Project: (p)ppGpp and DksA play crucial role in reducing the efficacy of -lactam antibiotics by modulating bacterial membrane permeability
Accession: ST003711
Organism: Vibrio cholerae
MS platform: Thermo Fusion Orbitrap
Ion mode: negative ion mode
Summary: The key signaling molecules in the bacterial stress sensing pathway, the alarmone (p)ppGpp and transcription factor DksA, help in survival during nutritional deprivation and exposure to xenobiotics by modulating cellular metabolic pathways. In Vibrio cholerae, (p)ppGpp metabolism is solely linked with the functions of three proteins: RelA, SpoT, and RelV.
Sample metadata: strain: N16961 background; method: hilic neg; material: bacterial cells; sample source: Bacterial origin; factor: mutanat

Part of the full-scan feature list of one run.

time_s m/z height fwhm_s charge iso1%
175 298.177 3.2e4 9 - -
175 199.072 3.1e4 7 - -
175 329.183 2.9e4 9 - -
175 304.152 2.9e4 7 - -
175 229.119 2.8e4 7 - -
175 392.183 2.8e4 7 - -
175 226.012 2.7e4 7 - -
175 189.040 2.7e4 12 - -
175 203.965 2.6e4 7 - -
175 165.023 2.4e4 9 - -
175 203.104 2.3e4 7 - -
175 294.123 2.1e4 7 - -
175 205.065 2.0e4 5 - -
175 171.066 2.0e4 14 - -
175 154.965 1.9e4 7 - -
175 292.130 1.8e4 9 - -
175 400.220 1.7e4 5 - -
175 147.030 1.6e4 11 - -
175 163.061 1.5e4 16 - -
175 192.034 1.4e4 7 - -
175 173.045 1.4e4 14 - -
175 565.263 1.3e4 7 - -
175 228.051 1.3e4 11 - -
175 314.172 1.3e4 9 - -
175 156.067 1.1e4 14 - -
175 192.051 1.1e4 9 - -
175 158.046 9.8e3 18 - -
175 96.009 9.4e3 92 - -
175 515.283 7.7e3 7 - -
177 357.001 4.4e4 9 - -
177 323.089 4.2e4 7 - -
177 359.125 3.4e4 9 - -
177 165.032 3.4e4 16 - -
177 165.077 3.3e4 20 - -
177 315.168 2.9e4 11 - -
177 151.026 2.6e4 28 - -
177 332.162 2.6e4 12 - -
177 301.152 2.4e4 7 - -
177 355.088 2.3e4 11 - -
177 85.029 2.0e4 20 - -
177 111.009 2.0e4 14 - -
177 166.051 1.8e4 53 - -
177 173.093 1.7e4 7 - -
177 457.267 1.3e4 7 - -
177 524.101 1.2e4 9 - -
177 193.012 1.2e4 7 - -
177 471.283 1.0e4 7 - -
177 332.078 8.1e3 7 - -
177 160.911 7.2e3 27 - -
179 209.067 5.1e4 20 - -
179 110.036 4.7e4 21 - -
179 358.199 4.6e4 12 1 14
179 173.057 4.5e4 9 - -
179 250.973 3.5e4 14 - -
179 228.205 3.4e4 131 - -
179 282.919 3.0e4 7 - -
179 71.014 3.0e4 39 - -
179 207.051 2.8e4 12 - -
179 171.139 2.8e4 208 - -
179 103.004 2.6e4 25 - -
179 83.050 2.0e4 9 - -
179 467.244 1.8e4 23 - -
179 213.985 1.5e4 7 - -
179 279.233 1.5e4 115 - -
179 252.970 1.3e4 14 - -
179 175.061 1.2e4 23 - -
179 243.028 1.1e4 12 - -
179 99.926 1.1e4 80 - -
179 117.929 1.1e4 46 - -
179 179.056 9.9e3 9 - -
179 234.999 9.7e3 12 - -
179 277.992 9.5e3 12 - -
179 500.273 9.0e3 7 - -
179 141.056 8.1e3 39 - -
179 248.174 7.9e3 154 - -
179 127.076 7.8e3 78 - -
179 141.092 7.6e3 71 - -
179 158.912 7.3e3 18 - -
179 223.082 7.0e3 12 - -
179 348.925 5.7e3 37 - -
179 72.009 5.4e3 46 - -
180 258.764 6.0e4 9 - -
180 157.123 5.7e4 197 - -
180 332.697 5.2e4 9 - -
180 293.176 4.8e4 177 - -
180 187.019 4.6e4 9 - -
180 256.767 4.3e4 9 - -
180 233.155 4.1e4 206 - -
180 94.925 4.1e4 11 - -
180 182.834 3.9e4 9 - -
180 184.831 3.7e4 9 - -
180 135.921 3.4e4 11 - -
180 98.967 3.1e4 16 - -
180 112.896 3.1e4 20 - -
180 330.700 3.0e4 9 - -
180 139.023 2.9e4 206 - -
180 257.089 2.9e4 27 - -
180 141.924 2.8e4 117 - -
180 241.217 2.8e4 128 - -
180 345.178 2.5e4 16 - -
180 318.720 2.4e4 7 - -
180 301.141 2.1e4 9 - -
180 406.630 1.9e4 7 - -
180 119.947 1.9e4 7 - -
180 242.790 1.7e4 9 - -
180 314.726 1.6e4 7 - -
180 269.249 1.5e4 174 - -
180 109.041 1.3e4 135 - -
180 144.045 1.2e4 50 - -
180 224.057 1.2e4 11 - -
180 276.103 1.2e4 7 - -
180 186.828 1.2e4 7 - -
180 297.244 1.1e4 186 - -
180 165.041 1.1e4 23 - -
180 177.092 1.1e4 60 - -
180 244.982 1.0e4 51 - -
180 230.103 9.9e3 11 - -
180 429.236 9.4e3 7 - -
180 166.860 9.2e3 7 - -
180 212.075 8.4e3 30 - -
180 359.716 8.1e3 7 - -
180 715.512 7.9e3 50 - -
180 219.175 5.0e3 11 - -
182 92.928 5.9e4 11 - -
182 135.895 5.4e4 11 - -
182 185.057 5.0e4 9 - -
182 417.322 4.7e4 7 - -
182 199.170 3.7e4 181 - -
182 473.218 3.6e4 16 1 28
182 260.762 3.2e4 9 - -
182 411.108 3.1e4 12 - -
182 297.153 3.0e4 21 - -
182 719.488 2.8e4 7 - -
182 265.148 2.8e4 11 - -
182 191.056 2.8e4 12 - -
182 205.160 2.7e4 106 - -
182 132.900 2.2e4 16 - -
182 289.000 2.2e4 7 - -
182 336.692 2.1e4 7 - -
182 87.045 1.8e4 85 - -
182 251.044 1.7e4 7 - -
182 408.627 1.7e4 11 - -
182 227.033 1.6e4 23 - -
182 216.088 1.5e4 9 - -
182 240.793 1.5e4 7 - -
182 306.058 1.3e4 12 - -
182 329.153 1.1e4 9 - -
182 413.105 1.1e4 9 - -
182 171.077 1.1e4 48 - -
182 91.030 9.8e3 25 - -
182 126.017 9.8e3 30 - -
182 450.263 9.7e3 11 - -
182 687.480 8.6e3 39 - -
182 255.089 8.5e3 16 - -
182 435.152 8.4e3 12 - -
182 248.044 7.4e3 41 - -
182 168.858 7.0e3 7 - -
182 158.939 6.8e3 106 - -
182 114.980 6.5e3 7 - -
182 222.968 6.4e3 41 - -
184 452.913 4.8e4 35 - -
184 237.092 4.5e4 9 - -
184 247.170 4.3e4 167 - -
184 159.030 2.3e4 21 - -
184 377.136 2.3e4 11 - -
184 340.072 1.9e4 9 - -
184 191.108 1.8e4 122 - -
184 375.131 1.6e4 23 - -
184 135.971 1.6e4 48 - -
184 331.162 1.3e4 12 - -
184 528.843 8.7e3 34 - -
184 207.139 6.7e3 20 - -
184 72.943 6.6e3 7 - -
184 173.009 6.5e3 7 - -
184 602.775 6.0e3 28 - -
186 450.915 4.3e4 35 1 14
186 242.985 3.2e4 44 - -
186 216.051 3.0e4 16 - -
186 445.122 2.0e4 16 - -
186 246.098 2.0e4 11 - -
186 135.045 1.5e4 51 - -
186 526.845 1.3e4 34 - -
186 436.939 1.0e4 37 - -
186 380.889 7.5e3 128 - -
186 477.935 5.7e3 39 - -
186 517.888 5.1e3 16 - -
188 573.128 5.5e4 39 1 21
188 647.061 3.4e4 41 - -
188 667.046 1.5e4 39 - -
188 610.091 1.4e4 35 - -
188 267.124 1.2e4 14 - -
188 794.927 1.1e4 9 - -
188 878.171 8.9e3 9 - -
188 372.988 6.0e3 14 - -
189 683.020 4.9e4 39 1 26
189 720.994 3.1e4 37 1 18
189 398.965 2.9e4 35 - -
189 718.997 2.2e4 39 - -
189 454.910 1.9e4 37 - -
189 463.028 1.4e4 39 - -
189 498.900 1.0e4 27 - -
189 687.014 9.7e3 37 - -
189 139.975 9.0e3 60 - -
189 703.023 7.9e3 37 - -
189 159.103 7.5e3 82 - -
189 598.150 7.0e3 30 - -
189 173.118 5.7e3 12 - -
189 854.882 4.9e3 7 - -
191 304.048 2.2e4 39 - -
191 400.962 1.9e4 41 - -
191 631.069 1.7e4 37 - -
191 474.895 1.5e4 34 - -
191 593.113 1.5e4 39 - -
191 566.799 1.4e4 27 - -
191 320.085 1.0e4 18 - -
191 648.046 1.0e4 30 - -
191 669.043 9.5e3 35 - -
191 706.999 8.2e3 32 - -
191 649.058 8.2e3 34 - -
191 624.757 6.7e3 14 - -
191 515.890 5.9e3 25 - -
191 169.087 5.8e3 55 - -
193 366.054 2.6e4 43 - -
193 758.949 1.9e4 39 - -
193 268.239 1.5e4 11 - -
193 265.916 1.4e4 21 - -
193 557.136 1.4e4 37 - -
193 562.804 1.3e4 32 - -
193 353.033 1.3e4 37 - -
193 426.965 1.1e4 35 - -
193 440.981 9.9e3 35 - -
193 361.009 8.7e3 41 - -
193 638.734 8.6e3 28 - -
193 796.905 8.4e3 32 - -
193 622.760 7.8e3 30 - -
193 348.998 7.4e3 35 - -
193 347.000 7.2e3 39 - -
193 514.913 7.0e3 25 - -
193 866.861 6.5e3 30 - -
193 731.005 5.7e3 30 - -
193 350.080 5.5e3 34 - -
193 650.043 5.1e3 9 - -
195 449.012 2.2e4 37 - -
195 720.975 2.0e4 37 1 33
195 267.129 1.4e4 14 - -
195 397.080 1.2e4 28 - -
195 259.816 1.2e4 21 - -
195 760.947 9.9e3 39 - -
195 537.160 8.3e3 35 - -
195 870.857 8.2e3 35 - -
195 600.778 7.0e3 30 - -
195 778.934 7.0e3 23 - -
195 640.731 6.9e3 28 - -
195 794.908 6.7e3 34 - -
195 524.942 5.5e3 28 - -
195 261.893 4.9e3 19 - -
196 325.032 5.3e4 39 1 13
196 257.819 3.5e4 27 - -
196 255.822 3.3e4 23 - -
196 173.082 2.6e4 16 - -
196 267.023 1.4e4 35 - -
196 434.996 1.3e4 30 - -
196 162.842 6.3e3 12 - -
196 399.077 5.8e3 37 - -
196 830.886 5.7e3 19 - -
196 714.664 5.3e3 23 - -
196 124.001 4.9e3 12 - -
196 660.734 4.7e3 11 - -
198 424.968 3.0e4 34 - -
198 438.983 2.2e4 37 - -
198 492.866 2.0e4 37 - -
198 368.025 1.9e4 37 - -
198 418.934 1.6e4 35 - -
198 380.977 1.4e4 37 - -
198 300.182 9.8e3 9 - -
198 199.038 8.7e3 7 - -
198 408.994 7.9e3 30 - -
198 476.892 7.1e3 28 - -
198 550.824 6.9e3 30 - -
198 852.885 6.7e3 27 - -
198 115.921 5.8e3 28 - -
198 532.974 5.4e3 18 - -
198 636.737 5.1e3 16 - -
198 118.041 4.7e3 16 - -
200 158.989 5.4e4 50 - -
200 256.077 2.4e4 7 - -
200 281.099 1.6e4 9 - -
200 472.897 1.4e4 34 - -
200 546.830 7.5e3 30 - -
200 524.848 7.1e3 30 - -
200 433.038 7.1e3 30 - -
200 345.001 7.0e3 41 - -
200 724.971 5.9e3 35 - -
202 488.871 3.9e4 35 1 15
202 564.801 2.1e4 32 - -
202 352.038 1.8e4 35 - -
202 649.040 1.8e4 35 - -
202 267.126 1.7e4 34 - -
202 267.033 1.2e4 37 - -
202 548.827 1.1e4 32 - -
202 705.002 1.1e4 35 - -
202 500.897 9.2e3 28 - -
202 742.976 8.8e3 34 - -
202 143.978 7.3e3 30 - -
202 834.879 6.7e3 21 - -
202 705.019 5.7e3 35 - -
202 719.999 5.7e3 32 - -
202 906.815 5.2e3 27 - -
203 490.869 4.9e4 34 - -
203 349.077 3.5e4 39 - -
203 103.040 1.5e4 11 - -
203 868.860 1.1e4 39 - -
203 211.001 1.0e4 18 - -
203 646.068 1.0e4 39 - -
203 832.883 6.6e3 32 - -
203 222.063 5.4e3 27 - -
203 85.004 5.4e3 19 - -
203 213.150 5.3e3 19 - -
203 121.944 5.2e3 23 - -
203 372.214 4.8e3 14 - -
203 385.009 4.7e3 21 - -
205 173.057 3.4e4 18 - -
205 357.215 1.7e4 9 - -
205 270.081 1.2e4 39 - -
205 441.958 8.3e3 39 - -
205 363.006 6.8e3 32 - -
205 124.040 6.3e3 80 - -
205 182.930 6.3e3 19 - -
205 612.088 6.2e3 34 - -
205 796.924 5.5e3 25 - -
205 342.003 5.2e3 34 - -
205 181.050 4.9e3 14 - -
207 647.043 4.1e4 37 - -
207 155.046 9.3e3 28 - -
207 127.051 8.7e3 23 - -
207 522.945 8.5e3 28 - -
207 740.978 8.3e3 34 - -
207 267.028 7.8e3 34 - -
207 512.916 7.5e3 28 - -
207 953.099 6.5e3 34 - -
207 710.039 6.2e3 32 - -
207 352.051 5.5e3 23 - -
207 510.871 5.4e3 30 - -
209 152.996 3.6e4 7 - -
209 756.952 1.5e4 37 - -
209 163.040 1.3e4 34 - -
209 657.072 1.0e4 34 - -
209 803.235 1.0e4 34 - -
209 648.064 7.9e3 39 - -
209 915.124 6.8e3 25 - -
209 508.929 5.0e3 27 - -
211 645.064 4.7e4 41 - -
211 572.135 4.1e4 37 - -
211 611.084 2.3e4 39 - -
211 671.088 8.6e3 34 - -
211 306.045 8.0e3 35 - -
211 951.101 7.2e3 35 - -
211 530.030 6.0e3 16 - -
211 759.953 6.0e3 30 - -
211 136.034 5.7e3 19 - -
212 565.988 9.8e3 19 - -
212 282.085 7.0e3 19 - -
212 406.949 6.4e3 85 - -
214 335.061 2.8e4 37 - -
214 877.168 2.4e4 37 - -
214 367.049 1.7e4 39 - -
214 879.167 1.0e4 21 - -
214 841.191 9.5e3 34 - -
214 456.079 9.3e3 14 - -
214 492.056 6.6e3 12 - -
214 404.002 5.2e3 18 - -
216 481.015 9.9e3 14 - -
216 691.137 6.9e3 11 - -
218 187.098 2.2e4 19 - -
218 267.019 1.7e4 28 - -
218 407.082 1.2e4 14 - -
218 267.115 1.1e4 39 - -
218 418.123 9.3e3 14 - -
218 267.119 8.8e3 32 - -
218 729.093 8.8e3 11 - -
218 262.039 6.2e3 9 - -
218 265.919 5.0e3 21 - -
219 496.989 2.9e4 19 1 24
219 461.012 1.5e4 16 - -
219 534.945 8.3e3 12 - -
219 117.356 6.8e3 16 - -
219 556.945 6.4e3 12 - -
221 231.135 3.5e4 12 - -
221 459.033 2.8e4 16 - -
221 532.965 2.0e4 16 - -
221 117.034 1.9e4 21 - -
221 570.922 1.7e4 18 - -
221 534.962 1.5e4 18 - -
221 567.985 9.1e3 18 - -
221 536.960 5.6e3 19 - -
221 601.965 5.2e3 14 - -
221 116.684 4.7e3 18 - -
223 133.015 2.9e4 18 - -
223 572.919 1.6e4 18 - -
223 579.039 1.4e4 11 - -
